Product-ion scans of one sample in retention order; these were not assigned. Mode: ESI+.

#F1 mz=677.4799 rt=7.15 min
# mz	Abundance
89.0584	1
142.9408	1
149.1304	1
158.9716	1
179.1482	1
210.9062	1
337.1035	7
338.1067	1
365.0096	1
365.1372	11
366.1337	1
367.1436	1
368.2213	1
437.2061	1
446.4350	1
455.3346	1
508.4916	1
613.3899	1
623.8383	1
637.5266	1
657.5156	1
677.4813	100

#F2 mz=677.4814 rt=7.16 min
# mz	Abundance
89.0629	1
133.0856	1
165.0901	1
212.0826	1
226.9416	1
276.8226	1
297.1933	2
299.2595	2
337.1038	11
365.1371	18
366.1372	5
377.2058	1
403.1853	1
514.3399	1
607.4232	2
631.4253	1
637.4037	1
647.3294	1
674.4756	1
675.4224	1
675.4723	3
677.4814	100

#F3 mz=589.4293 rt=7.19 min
# mz	Abundance
89.0599	1
119.0850	1
133.0892	1
165.0891	1
289.1597	1
337.1017	1
378.0796	1
411.3633	17
412.3590	3
429.3854	2
430.3900	1
509.7402	1
519.2573	2
520.2438	1
546.2128	1
551.3356	1
569.4666	1
572.0610	1
586.3891	1
586.4493	1
587.4346	1
589.4267	100

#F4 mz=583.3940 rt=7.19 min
# mz	Abundance
85.1023	3
89.0577	5
133.0865	7
177.1126	6
187.1249	4
226.9633	3
267.1689	3
273.1862	8
295.2249	3
329.3090	4
371.2360	4
379.2853	3
504.3959	3
528.4625	2
532.1770	3
563.3738	3
567.1210	3
567.4406	9
568.4466	8
581.3063	5
581.4196	5
583.3914	100

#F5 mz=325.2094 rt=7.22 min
# mz	Abundance
92.0321	6
95.0828	4
123.0790	8
157.0892	5
161.1307	4
163.1464	4
305.2854	4
307.2896	4
323.1570	4
323.1869	5
323.2646	4
325.2048	100

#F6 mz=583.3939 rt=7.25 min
# mz	Abundance
80.9438	3
117.0907	7
133.0788	3
145.0871	3
157.1041	3
184.1116	3
186.1227	3
251.0593	4
284.2324	3
299.2507	3
301.2166	3
386.1465	3
389.2574	3
419.3403	3
439.2963	2
444.8154	3
485.2310	3
578.3874	3
580.2663	3
581.3661	3
581.4133	3
583.3930	100

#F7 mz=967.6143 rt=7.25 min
# mz	Abundance
87.0443	7
156.9482	8
167.1433	7
180.1063	6
226.9438	7
241.7706	5
295.2314	6
337.1057	7
343.2214	5
410.8700	6
464.2971	5
495.3383	6
509.3257	5
536.7828	6
542.8412	5
551.1104	7
898.7885	6
921.6320	12
963.6746	7
965.5663	6
965.6481	7
967.6201	100

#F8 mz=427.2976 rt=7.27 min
# mz	Abundance
80.9504	13
111.1148	16
127.1086	13
142.0778	16
142.9472	18
197.0977	25
215.1404	11
243.1900	17
247.1951	11
263.2269	16
267.0481	15
279.1497	15
287.1992	13
314.8069	12
357.1490	15
359.2279	21
390.1735	13
393.2452	15
409.1566	14
409.3257	26
411.3678	12
425.2827	100

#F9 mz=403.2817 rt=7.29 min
# mz	Abundance
89.0599	6
95.0471	4
123.1175	5
217.1504	5
284.2520	5
315.9106	4
369.8448	5
383.3210	5
385.3412	4
387.3364	4
401.2883	10
401.3414	14
403.2820	100

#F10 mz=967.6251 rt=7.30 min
# mz	Abundance
87.0420	5
191.0367	3
216.9243	3
337.0978	3
340.2199	5
365.1171	4
394.8846	3
420.8865	4
427.0005	3
442.2351	3
533.3690	4
664.4550	5
724.4955	4
751.0651	4
847.1640	4
872.5088	4
921.6198	13
922.6332	4
922.7117	3
944.6550	4
963.6627	6
967.6219	100

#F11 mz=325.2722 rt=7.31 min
# mz	Abundance
112.0593	11
153.0947	7
164.9304	5
179.1809	10
193.1030	5
284.9093	6
325.2707	100

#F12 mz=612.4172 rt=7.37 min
# mz	Abundance
117.0905	20
128.9562	9
131.0156	6
195.0991	5
209.0568	5
215.1379	6
244.1608	6
267.2455	4
269.0093	5
331.2236	10
336.9188	6
421.3358	6
475.3325	5
475.3675	5
485.3615	8
535.2788	6
601.4379	5
609.2963	6
609.8455	6
609.9423	7
610.4346	6
612.4122	100

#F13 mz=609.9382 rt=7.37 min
# mz	Abundance
101.0671	57
164.9273	70
171.1009	50
175.1356	46
204.1615	89
226.9465	100
300.2854	52
337.1084	52
353.0965	54
393.3171	64
404.9135	71
420.2071	48
421.2805	50
448.2262	57
472.9024	55
518.6168	55
519.3842	59
574.3632	54
576.9103	55
589.2706	68
607.3991	91
608.4041	50

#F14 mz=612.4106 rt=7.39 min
# mz	Abundance
81.0241	2
117.0908	6
141.0704	3
158.9678	3
186.1279	3
195.0885	3
195.1385	2
196.9568	3
200.9588	2
210.1191	2
274.1881	3
337.1028	3
360.8590	2
378.8854	3
390.2613	3
394.3459	3
498.3701	2
545.0473	3
607.4093	2
609.9220	8
610.7007	3
612.4126	100

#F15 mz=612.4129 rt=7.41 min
# mz	Abundance
87.0466	1
117.0896	6
128.9544	2
186.1276	3
215.1422	1
216.9276	2
226.9596	1
244.1676	1
273.1908	1
313.2067	1
337.1003	2
553.9269	1
601.4211	1
602.4286	1
609.3338	2
609.4115	2
609.9116	2
609.9463	3
610.2678	1
610.4290	2
610.4805	1
612.4128	100

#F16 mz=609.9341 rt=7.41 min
# mz	Abundance
132.9945	44
187.1455	53
200.9504	49
226.9447	50
297.2403	43
302.7144	49
308.1461	63
333.3081	40
336.9124	44
337.1161	56
380.8028	47
404.9429	44
485.3588	60
521.2858	40
561.4172	47
601.4236	79
601.9214	60
603.6807	41
606.3184	41
607.4225	100
607.4590	74
608.3719	41

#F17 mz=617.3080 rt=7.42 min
# mz	Abundance
81.0719	10
106.0514	8
157.1050	9
167.0750	10
179.0663	9
226.9485	11
315.0948	12
337.0979	9
389.1655	9
410.8690	7
437.3905	8
505.3149	8
561.2430	10
591.6523	12
603.4594	8
613.4153	30
613.9099	37
614.2800	9
614.4376	18
614.9185	10
615.4244	18
617.3098	100

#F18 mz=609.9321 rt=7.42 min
# mz	Abundance
81.0308	39
117.0897	71
186.1274	68
193.1601	38
200.9523	49
203.0613	46
215.1417	100
244.1816	51
264.1790	30
295.2355	31
336.9308	49
447.2192	33
487.3281	44
510.5648	34
563.3584	41
577.3534	30
607.4243	67
607.4559	55
608.3476	36
608.3918	31
608.4314	69
609.9329	40

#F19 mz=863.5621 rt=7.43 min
# mz	Abundance
135.0829	13
155.0222	12
162.0508	8
218.9185	9
226.9497	10
294.2573	12
318.8750	13
383.2941	9
390.8567	9
400.8269	9
466.2568	12
467.3315	9
498.4038	10
558.8679	10
583.8386	9
604.7390	8
614.3401	9
817.5635	16
823.2548	14
859.4837	9
859.6239	14
863.5689	100

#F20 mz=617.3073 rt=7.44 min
# mz	Abundance
90.9771	10
119.0854	6
167.0686	7
171.0836	7
179.0612	8
217.9302	8
226.9606	8
243.1525	8
269.1349	9
278.9381	7
337.1039	14
338.0940	8
365.1311	7
389.1666	8
433.0899	8
517.3148	7
581.8637	7
613.9252	30
614.3460	7
614.4205	38
615.4453	23
617.3073	100

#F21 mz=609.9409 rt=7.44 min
# mz	Abundance
131.0695	50
186.1232	85
226.9510	56
244.1632	60
300.2172	54
319.2065	56
337.1112	67
339.0760	65
360.2525	54
381.7875	100
413.2964	69
416.8582	58
463.2388	96
552.3741	58
590.2280	81
593.3865	56
599.4993	54
604.2497	54
606.4247	87
607.4122	71
608.4047	67
609.9393	79

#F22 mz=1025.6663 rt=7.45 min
# mz	Abundance
87.0458	4
106.9546	6
226.8779	5
243.0284	4
249.1767	5
342.2102	5
348.8067	4
352.0563	4
411.2705	4
421.9047	4
458.8511	4
461.2483	4
505.2650	4
542.1025	4
644.7416	5
809.6622	5
832.7993	5
954.8235	4
979.6552	15
980.6740	4
1021.7157	6
1025.6606	100

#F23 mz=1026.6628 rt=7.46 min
# mz	Abundance
158.9604	5
200.9505	5
201.1293	5
286.9111	6
352.2395	5
355.2456	5
374.8980	6
406.9417	4
464.8092	5
481.3747	4
616.8660	4
652.7745	4
682.1528	5
819.5205	4
848.5820	4
881.5919	5
930.6876	4
979.6127	6
979.6525	8
981.6367	6
1021.6479	6
1026.6703	100

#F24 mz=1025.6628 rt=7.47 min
# mz	Abundance
135.1223	4
140.0661	4
158.9633	4
163.0392	3
185.1342	3
203.1247	3
204.0844	3
204.9130	3
213.1054	3
226.9523	7
255.1810	5
275.0634	3
296.2141	3
337.0995	3
762.6553	3
921.6137	3
947.2386	5
980.6834	3
981.6622	3
1022.4397	5
1022.7084	4
1025.6593	100

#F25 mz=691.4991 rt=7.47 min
# mz	Abundance
80.9512	8
81.0718	7
90.9775	6
152.0916	7
158.9613	7
226.9504	14
244.8697	6
280.2351	7
290.0813	8
337.1057	11
338.0966	8
354.8952	11
365.1420	10
490.2128	9
561.3639	7
609.4567	7
657.9357	7
688.4520	8
688.5157	11
689.4479	11
689.5030	9
691.4982	100

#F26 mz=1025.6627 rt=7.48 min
# mz	Abundance
81.0695	3
117.0915	3
119.9922	4
226.9569	5
451.0662	3
457.3269	4
509.0271	4
523.3139	4
524.3586	4
532.9885	4
567.3845	6
594.3405	3
641.7656	4
795.4664	5
934.6664	4
979.6310	6
980.6731	6
981.2805	4
981.6400	4
985.1961	4
1021.6300	5
1025.6620	100

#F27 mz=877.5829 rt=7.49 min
# mz	Abundance
137.0629	8
151.0368	7
198.1161	8
297.9738	6
362.2489	7
413.2068	9
418.1718	8
422.9293	8
433.2656	10
446.8663	7
465.2834	7
493.8924	7
560.3933	9
654.4172	9
677.3727	7
706.9383	7
745.0101	8
761.2866	8
762.7755	7
793.9004	7
874.4545	10
877.5854	100

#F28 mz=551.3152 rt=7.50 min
# mz	Abundance
83.0870	4
90.9787	4
135.0422	4
149.0632	5
166.0915	4
203.1614	6
281.0827	4
297.1364	4
298.3444	7
338.1116	4
424.3417	5
444.3009	4
449.2539	4
455.3389	4
456.3929	4
463.3479	4
478.2555	3
517.3234	5
532.3246	4
548.3657	5
549.2827	4
551.3171	100

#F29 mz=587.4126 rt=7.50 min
# mz	Abundance
117.0842	6
148.9830	5
162.9982	8
166.1270	7
184.0709	5
186.9147	6
200.9515	5
279.2292	7
296.3480	11
300.1135	5
347.2283	5
384.7118	6
400.9973	6
459.2622	5
471.3274	5
521.4467	5
523.3004	6
548.3846	5
584.4040	7
585.3755	10
585.4454	22
587.4103	100

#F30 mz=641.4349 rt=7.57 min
# mz	Abundance
108.0903	2
117.0912	4
135.1072	3
164.9295	7
175.1340	3
212.0579	3
226.9545	3
282.7695	3
409.3399	4
421.3561	4
447.2382	3
463.2451	3
465.2562	4
527.1294	3
603.4097	3
606.5154	4
638.4501	3
638.6135	3
639.3631	3
639.4191	6
639.4799	3
641.4353	100

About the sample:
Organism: Homo sapiens
Instrument: maXis
Sample: material: feces
Title: Danone fermentation study
